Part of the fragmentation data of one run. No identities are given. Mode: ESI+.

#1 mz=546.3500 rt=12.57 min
[184.020, 564] [184.973, 249] [185.986, 130] [361.233, 80] [405.346, 21] [441.316, 27] [459.311, 22] [485.331, 94]
[501.191, 71] [528.359, 999] [529.399, 999]

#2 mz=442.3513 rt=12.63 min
[95.057, 70] [109.073, 69] [123.065, 87] [125.150, 55] [137.144, 67] [144.995, 397] [151.043, 73] [165.138, 84]
[221.260, 301] [239.169, 999] [245.229, 272] [263.229, 250] [269.291, 54] [270.273, 91] [271.121, 173] [299.278, 67]
[365.311, 173] [379.336, 243] [383.299, 725] [397.288, 944] [424.320, 222] [425.330, 82]

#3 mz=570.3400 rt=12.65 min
[183.989, 111] [185.050, 54] [186.072, 27] [385.338, 67] [507.475, 22] [509.230, 162] [525.480, 32] [550.441, 24]
[552.356, 999] [553.454, 172]

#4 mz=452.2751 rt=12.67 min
[311.203, 284] [391.288, 35] [407.297, 105] [434.267, 999] [435.405, 35]

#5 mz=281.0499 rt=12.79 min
[123.097, 45] [141.126, 31] [151.043, 38] [153.123, 32] [155.071, 33] [165.194, 33] [169.107, 42] [193.190, 36]
[197.186, 36] [203.187, 31] [206.164, 32] [207.046, 39] [211.067, 32] [221.176, 91] [223.139, 60] [225.097, 49]
[235.200, 121] [239.095, 37] [245.218, 277] [253.239, 43] [263.241, 999] [264.218, 51]

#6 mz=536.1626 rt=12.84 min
[147.065, 41] [149.044, 511] [167.055, 110] [184.072, 293] [221.083, 105] [223.062, 93] [225.042, 41] [239.093, 48]
[281.050, 733] [299.060, 999] [326.964, 45] [341.016, 104] [344.975, 208] [355.068, 24] [359.027, 145] [415.035, 425]
[503.104, 20]

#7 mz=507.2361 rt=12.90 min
[194.967, 231] [321.232, 107] [379.251, 184] [383.359, 225] [405.207, 158] [408.482, 230] [411.289, 107] [415.671, 115]
[418.113, 134] [419.308, 134] [425.407, 131] [431.375, 126] [433.219, 153] [447.394, 202] [449.265, 299] [461.372, 241]
[462.410, 450] [475.583, 167] [488.495, 459] [489.427, 999] [490.393, 245] [491.101, 123]

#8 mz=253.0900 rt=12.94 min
[109.098, 58] [110.994, 29] [123.135, 28] [125.136, 38] [137.144, 27] [141.142, 27] [165.117, 27] [169.152, 51]
[175.065, 60] [177.104, 32] [179.192, 81] [189.172, 32] [193.111, 123] [194.986, 428] [197.196, 75] [199.145, 28]
[207.212, 194] [211.072, 385] [211.894, 70] [217.154, 197] [218.160, 26] [235.132, 999]

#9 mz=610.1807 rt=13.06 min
[149.044, 152] [167.054, 36] [184.072, 135] [221.083, 273] [225.042, 27] [239.094, 116] [266.998, 41] [281.050, 151]
[285.008, 303] [299.060, 196] [344.974, 39] [355.068, 999] [400.982, 110] [415.035, 87] [418.994, 73] [425.323, 47]
[489.052, 21]

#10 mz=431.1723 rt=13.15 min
[209.005, 83] [211.044, 36] [215.176, 85] [223.103, 38] [237.138, 121] [243.198, 33] [271.243, 225] [279.095, 151]
[311.314, 59] [318.965, 376] [320.940, 620] [322.103, 38] [335.212, 816] [343.023, 187] [353.273, 96] [367.440, 47]
[375.170, 999] [376.146, 39] [385.196, 61] [386.299, 81] [413.206, 199] [414.249, 61]

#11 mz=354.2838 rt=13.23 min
[103.042, 999] [175.063, 736] [267.089, 35] [294.139, 27] [309.230, 52] [336.344, 123] [337.281, 398]

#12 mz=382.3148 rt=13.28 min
[101.116, 32] [103.024, 999] [104.139, 64] [144.082, 29] [175.061, 453] [186.104, 28] [226.133, 29] [248.186, 35]
[250.107, 26] [308.198, 27] [319.235, 38] [322.070, 87] [323.271, 37] [327.199, 27] [334.259, 40] [337.242, 553]
[338.096, 66] [340.420, 62] [346.224, 71] [359.135, 27] [364.245, 553] [365.322, 181]

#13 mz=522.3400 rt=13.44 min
[104.107, 499] [105.110, 166] [184.072, 999] [185.076, 362] [186.077, 255] [461.201, 24] [503.334, 27] [504.334, 126]
[522.344, 492]

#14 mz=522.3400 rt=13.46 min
[184.000, 248] [184.997, 97] [186.048, 38] [502.372, 53] [503.355, 616] [504.345, 999] [505.238, 23]

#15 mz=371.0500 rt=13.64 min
[128.929, 36] [146.975, 45] [194.963, 45] [241.129, 30] [259.163, 129] [311.130, 26] [328.980, 197] [353.228, 61]
[355.039, 999]

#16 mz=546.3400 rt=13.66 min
[184.018, 29] [335.220, 23] [361.286, 20] [403.228, 25] [485.195, 148] [501.197, 56] [528.395, 240] [529.382, 999]
[530.048, 46]

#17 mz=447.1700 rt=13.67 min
[91.054, 9] [113.000, 16] [133.101, 6] [147.116, 122] [159.080, 17] [161.131, 12] [165.030, 26] [177.030, 67]
[189.163, 8] [193.040, 7] [195.041, 10] [215.142, 31] [223.051, 64] [241.002, 17] [241.061, 9] [259.012, 290]
[271.204, 24] [279.113, 33] [335.043, 41] [335.173, 6] [391.105, 85] [447.168, 999]

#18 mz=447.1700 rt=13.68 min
[141.049, 142] [159.017, 28] [177.052, 24] [215.124, 93] [223.031, 93] [241.131, 57] [243.192, 25] [258.956, 131]
[271.172, 152] [279.081, 249] [289.108, 135] [307.179, 52] [335.155, 999] [387.149, 46] [391.132, 749] [391.939, 30]
[428.432, 21] [429.289, 50] [431.101, 210]

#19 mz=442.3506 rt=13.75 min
[137.105, 36] [144.918, 113] [165.084, 34] [221.231, 130] [239.264, 329] [242.185, 41] [245.187, 109] [263.287, 74]
[270.239, 66] [271.158, 253] [281.280, 36] [283.184, 38] [299.272, 37] [316.201, 38] [361.351, 45] [365.283, 60]
[379.254, 169] [383.274, 429] [397.298, 999] [424.348, 221] [425.358, 75] [432.898, 33]

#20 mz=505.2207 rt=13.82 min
[95.085, 264] [123.080, 341] [131.877, 299] [141.117, 317] [161.887, 329] [163.015, 545] [252.195, 303] [283.276, 315]
[283.759, 323] [309.792, 291] [376.171, 423] [432.672, 282] [445.262, 999]

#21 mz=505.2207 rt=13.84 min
[283.119, 47] [351.253, 27] [362.440, 61] [364.239, 117] [417.090, 37] [441.507, 31] [442.497, 58] [443.408, 34]
[445.417, 75] [446.167, 22] [447.299, 57] [459.398, 37] [460.528, 56] [461.457, 29] [463.259, 34] [485.382, 25]
[486.403, 95] [487.359, 641] [488.336, 999] [489.351, 34] [497.035, 51]

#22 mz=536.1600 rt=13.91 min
[104.107, 172] [147.065, 22] [149.044, 494] [167.054, 106] [184.072, 368] [221.083, 115] [223.062, 102] [225.042, 32]
[239.094, 51] [281.050, 750] [297.081, 22] [299.060, 999] [326.964, 37] [341.016, 109] [344.975, 147] [359.027, 158]
[415.035, 607] [476.869, 24] [503.104, 66] [518.319, 38]

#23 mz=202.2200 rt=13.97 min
[84.094, 25] [102.137, 47] [114.080, 28] [141.096, 32] [142.064, 999] [143.106, 88] [144.047, 100] [160.042, 31]
[160.907, 572] [161.926, 61] [170.099, 78] [185.133, 551]

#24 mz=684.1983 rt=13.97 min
[100.112, 27] [149.044, 282] [167.054, 35] [221.083, 323] [223.062, 43] [225.041, 301] [239.093, 152] [266.996, 28]
[281.050, 103] [285.008, 212] [297.359, 30] [299.060, 164] [321.719, 28] [341.016, 629] [342.995, 28] [355.068, 541]
[359.027, 999] [400.980, 119] [418.994, 41] [429.087, 300] [474.999, 45] [670.675, 27]

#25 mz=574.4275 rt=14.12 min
[177.092, 21] [335.342, 67] [389.390, 101] [403.243, 116] [511.335, 54] [528.406, 49] [529.452, 999] [556.480, 99]
[557.401, 31]

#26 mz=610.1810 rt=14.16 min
[149.044, 143] [167.055, 35] [184.072, 185] [221.083, 276] [225.042, 21] [239.094, 132] [266.997, 33] [281.050, 147]
[285.008, 289] [299.060, 188] [344.974, 49] [355.068, 999] [400.983, 108] [415.035, 92] [418.994, 72] [425.324, 44]

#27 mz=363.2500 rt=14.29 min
[99.060, 396] [148.988, 182] [177.099, 36] [190.849, 25] [195.117, 178] [209.107, 24] [219.141, 35] [232.968, 49]
[247.116, 999] [247.729, 36] [261.252, 26] [265.178, 196] [279.266, 39] [287.061, 28] [300.090, 65] [303.156, 57]
[305.211, 56] [318.199, 32] [319.290, 77] [327.234, 68] [345.200, 434] [346.166, 67]

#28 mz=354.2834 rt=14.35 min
[103.045, 999] [175.075, 713] [267.017, 20] [309.263, 48] [336.391, 109] [337.221, 345]

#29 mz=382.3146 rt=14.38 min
[97.124, 28] [103.024, 999] [175.121, 531] [211.107, 33] [219.073, 41] [276.282, 24] [281.063, 23] [290.177, 26]
[298.037, 67] [311.140, 23] [319.191, 76] [322.208, 124] [324.087, 50] [325.088, 23] [327.059, 29] [337.295, 296]
[340.283, 26] [343.869, 26] [346.238, 50] [347.257, 33] [364.231, 397] [365.326, 129]

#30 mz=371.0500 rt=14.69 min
[129.011, 270] [147.079, 230] [195.000, 219] [237.150, 21] [241.141, 290] [253.097, 21] [259.166, 758] [268.336, 44]
[268.976, 41] [294.991, 128] [311.056, 126] [313.082, 42] [325.247, 92] [326.283, 50] [327.311, 24] [329.044, 999]
[329.929, 34] [335.250, 31] [352.380, 66] [353.225, 276] [354.331, 67] [355.190, 361]

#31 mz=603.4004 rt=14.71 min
[265.198, 21] [319.230, 24] [499.397, 20] [503.450, 61] [505.370, 32] [518.457, 386] [526.469, 28] [532.163, 186]
[533.010, 24] [540.440, 30] [543.126, 20] [545.306, 999] [545.979, 60] [585.395, 101] [586.322, 34]

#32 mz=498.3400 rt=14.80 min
[104.107, 40] [124.999, 23] [184.072, 999] [185.076, 401] [186.077, 314] [480.334, 29]

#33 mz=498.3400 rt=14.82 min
[183.990, 692] [184.983, 318] [185.971, 240] [435.301, 69] [443.109, 39] [453.316, 70] [478.431, 49] [480.334, 999]
[481.249, 67]

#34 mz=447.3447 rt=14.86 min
[99.101, 156] [141.059, 799] [149.029, 111] [165.139, 54] [182.980, 66] [265.312, 75] [287.356, 47] [289.039, 999]
[307.204, 446] [335.273, 63] [343.046, 47] [353.210, 54] [359.128, 50] [384.380, 60] [387.136, 77] [389.147, 118]
[391.226, 147] [402.195, 105] [403.197, 63] [428.680, 76] [429.356, 348] [431.025, 920]

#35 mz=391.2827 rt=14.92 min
[113.046, 295] [148.974, 855] [166.994, 211] [261.101, 162] [277.931, 24] [279.142, 999] [280.005, 24] [346.319, 25]
[373.267, 87]

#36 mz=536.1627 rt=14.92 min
[147.065, 29] [149.044, 548] [167.055, 121] [184.072, 43] [221.083, 113] [223.062, 123] [225.042, 40] [239.094, 68]
[281.050, 739] [299.061, 999] [326.964, 55] [341.016, 89] [344.975, 238] [355.068, 26] [359.027, 162] [395.277, 30]
[415.035, 457] [417.854, 30] [476.871, 28] [503.105, 24]

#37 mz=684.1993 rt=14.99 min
[126.859, 32] [149.044, 530] [167.055, 119] [184.073, 66] [221.083, 416] [223.063, 73] [225.042, 452] [239.094, 247]
[267.001, 36] [281.051, 104] [285.009, 392] [299.061, 184] [324.987, 72] [341.016, 588] [355.068, 320] [359.027, 999]
[400.983, 149] [418.995, 64] [425.109, 32] [429.087, 66] [475.004, 41] [616.797, 36]

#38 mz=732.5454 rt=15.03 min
[184.036, 720] [205.081, 21] [223.169, 24] [301.357, 28] [397.173, 36] [478.271, 27] [547.444, 152] [565.498, 23]
[587.499, 26] [591.671, 38] [602.462, 24] [627.403, 29] [634.596, 82] [645.431, 64] [674.510, 48] [687.681, 61]
[688.419, 32] [696.217, 126] [700.401, 42] [714.522, 275] [715.631, 999] [716.395, 27]

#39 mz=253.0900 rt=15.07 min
[95.083, 29] [111.126, 61] [139.131, 31] [147.167, 54] [155.086, 35] [169.080, 82] [176.200, 21] [177.151, 61]
[181.087, 35] [191.049, 30] [193.104, 211] [195.014, 291] [195.836, 25] [197.183, 56] [203.195, 27] [207.210, 136]
[209.208, 21] [211.037, 590] [217.211, 190] [235.270, 999]

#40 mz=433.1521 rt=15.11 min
[127.042, 65] [141.099, 54] [209.058, 62] [210.991, 103] [268.954, 84] [271.197, 109] [275.218, 83] [279.109, 263]
[289.218, 82] [293.234, 83] [318.926, 127] [320.908, 999] [321.973, 90] [322.971, 550] [335.241, 697] [377.134, 683]
[387.392, 89] [388.316, 97] [397.123, 52] [414.378, 98] [415.422, 247] [416.317, 109]

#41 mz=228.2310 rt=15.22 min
[88.080, 32] [96.010, 54] [97.126, 23] [102.094, 53] [121.108, 33] [130.132, 38] [137.082, 22] [155.139, 42]
[158.139, 51] [168.184, 190] [170.151, 34] [171.187, 32] [172.096, 51] [182.140, 76] [183.160, 88] [192.205, 147]
[193.066, 99] [210.175, 999] [211.119, 477]

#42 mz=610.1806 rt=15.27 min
[149.044, 147] [167.054, 31] [184.072, 139] [221.083, 271] [239.094, 120] [266.998, 42] [281.050, 142] [285.008, 300]
[299.060, 183] [344.974, 58] [355.068, 999] [400.982, 107] [415.035, 71] [418.994, 61] [425.324, 45] [489.053, 20]

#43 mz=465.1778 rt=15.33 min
[139.052, 31] [255.054, 119] [259.245, 32] [283.030, 34] [300.930, 35] [377.238, 52] [387.268, 723] [391.359, 30]
[402.242, 56] [405.238, 46] [406.302, 45] [407.332, 108] [409.137, 351] [419.407, 53] [420.301, 214] [423.300, 66]
[429.421, 78] [433.159, 999] [434.037, 33] [446.419, 96] [447.342, 849] [448.248, 351]

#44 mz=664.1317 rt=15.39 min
[184.029, 226] [353.191, 88] [478.417, 110] [479.476, 431] [523.480, 98] [534.567, 110] [551.500, 130] [552.369, 135]
[577.390, 87] [588.365, 90] [603.775, 128] [604.588, 214] [607.455, 382] [608.582, 939] [618.434, 84] [619.375, 100]
[621.451, 549] [629.452, 113] [634.449, 119] [645.770, 322] [646.635, 999] [647.513, 310]

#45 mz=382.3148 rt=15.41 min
[101.123, 20] [103.065, 999] [175.073, 503] [239.296, 26] [273.188, 21] [279.208, 31] [319.160, 60] [322.189, 71]
[325.121, 29] [326.282, 33] [327.106, 25] [337.111, 352] [339.924, 29] [340.848, 30] [346.305, 48] [347.361, 34]
[364.155, 310] [365.274, 105] [373.349, 22]

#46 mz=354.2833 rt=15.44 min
[103.056, 999] [175.081, 780] [175.852, 25] [309.301, 52] [336.387, 110] [337.274, 349]

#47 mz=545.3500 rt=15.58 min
[184.047, 269] [185.102, 55] [258.133, 46] [305.360, 53] [312.273, 40] [340.275, 39] [359.356, 42] [433.369, 48]
[446.106, 57] [463.376, 66] [482.498, 158] [483.390, 44] [485.137, 70] [486.352, 757] [487.534, 105] [499.886, 137]
[500.566, 332] [510.382, 86] [525.047, 40] [527.390, 999] [528.462, 609] [529.279, 44]

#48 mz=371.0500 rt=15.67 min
[128.989, 116] [147.083, 82] [195.005, 240] [203.113, 20] [241.217, 120] [259.152, 391] [269.004, 25] [287.013, 20]
[294.994, 113] [307.284, 34] [311.131, 128] [312.213, 21] [313.048, 39] [325.395, 57] [326.300, 22] [328.357, 32]
[329.003, 999] [330.171, 446] [352.279, 46] [353.124, 261] [354.145, 31] [355.055, 204]

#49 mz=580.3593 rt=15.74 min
[124.968, 31] [184.019, 999] [184.798, 23] [323.073, 22] [324.081, 26] [336.313, 20] [433.354, 23] [439.325, 31]
[482.505, 40] [490.321, 20] [517.240, 35] [522.385, 51] [535.264, 114] [550.183, 170] [562.459, 119] [563.389, 38]

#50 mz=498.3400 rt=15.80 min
[104.106, 536] [105.110, 167] [106.110, 21] [184.072, 999] [185.076, 395] [186.077, 316] [480.332, 107] [498.343, 234]

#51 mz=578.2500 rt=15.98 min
[249.884, 27] [268.052, 35] [294.050, 46] [321.978, 555] [324.082, 43] [437.255, 48] [488.226, 164] [504.283, 27]
[515.268, 25] [517.443, 24] [518.384, 138] [519.361, 22] [520.330, 70] [533.408, 31] [548.361, 22] [560.302, 999]
[561.373, 40] [569.850, 26]

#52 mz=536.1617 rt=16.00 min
[104.107, 71] [147.065, 45] [149.044, 668] [167.055, 144] [184.072, 85] [221.083, 118] [223.062, 82] [225.042, 87]
[239.094, 78] [281.050, 742] [299.060, 999] [326.964, 77] [341.017, 88] [344.975, 324] [355.068, 25] [359.027, 136]
[415.034, 181] [417.854, 40]

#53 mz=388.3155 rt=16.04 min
[99.022, 30] [160.001, 34] [163.074, 69] [225.220, 34] [265.177, 41] [267.225, 48] [269.309, 130] [270.313, 30]
[277.177, 34] [283.181, 45] [307.170, 43] [309.067, 34] [325.264, 608] [328.195, 47] [329.396, 65] [330.129, 79]
[343.281, 999] [347.139, 125] [353.217, 46] [370.260, 406] [371.317, 412] [372.359, 35]

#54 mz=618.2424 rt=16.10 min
[184.002, 70] [225.916, 545] [305.944, 198] [344.060, 38] [346.117, 37] [477.338, 52] [478.348, 696] [497.243, 34]
[500.286, 34] [516.398, 57] [537.323, 44] [541.149, 39] [555.416, 35] [558.370, 88] [559.433, 67] [573.278, 77]
[574.438, 999] [582.351, 43] [599.622, 48] [600.367, 601] [601.321, 129] [609.227, 39]

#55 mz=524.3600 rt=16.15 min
[184.057, 999] [185.057, 211] [186.013, 137] [339.347, 63] [461.385, 36] [478.486, 50] [479.386, 65] [496.475, 24]
[504.392, 30] [505.427, 347] [506.419, 691] [507.341, 46]

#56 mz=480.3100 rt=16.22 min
[124.999, 141] [163.015, 161] [164.018, 73] [165.019, 47] [181.025, 57] [184.072, 84] [420.257, 297] [421.260, 999]

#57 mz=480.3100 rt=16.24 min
[339.285, 999] [339.931, 47] [420.266, 70] [421.323, 40] [462.314, 130]

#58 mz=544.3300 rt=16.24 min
[100.112, 35] [104.107, 212] [146.981, 710] [184.072, 390] [215.127, 22] [339.288, 321] [361.268, 41] [485.261, 999]
[526.327, 32] [544.335, 345]

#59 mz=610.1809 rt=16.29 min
[104.106, 26] [147.065, 30] [149.044, 409] [167.054, 103] [184.072, 310] [203.006, 84] [206.055, 28] [221.083, 440]
[225.041, 54] [239.094, 255] [262.080, 31] [266.997, 115] [268.979, 40] [281.050, 257] [285.008, 999] [299.060, 386]
[326.963, 29] [344.974, 130] [355.068, 723] [400.983, 223] [415.037, 49] [418.993, 116]

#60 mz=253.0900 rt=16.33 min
[97.106, 37] [109.147, 36] [133.007, 31] [151.102, 49] [153.072, 28] [165.151, 43] [169.013, 58] [175.127, 60]
[177.024, 75] [179.209, 86] [188.151, 37] [189.190, 40] [193.163, 159] [195.036, 264] [197.123, 57] [207.195, 175]
[211.034, 433] [212.002, 40] [217.182, 247] [225.140, 69] [235.147, 999] [236.192, 36]

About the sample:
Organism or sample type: Mus musculus
MS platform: LTQ Orbitrap Velos
Treatment: mock infection (PBS)
Material: lung
Time: 1 days
Method: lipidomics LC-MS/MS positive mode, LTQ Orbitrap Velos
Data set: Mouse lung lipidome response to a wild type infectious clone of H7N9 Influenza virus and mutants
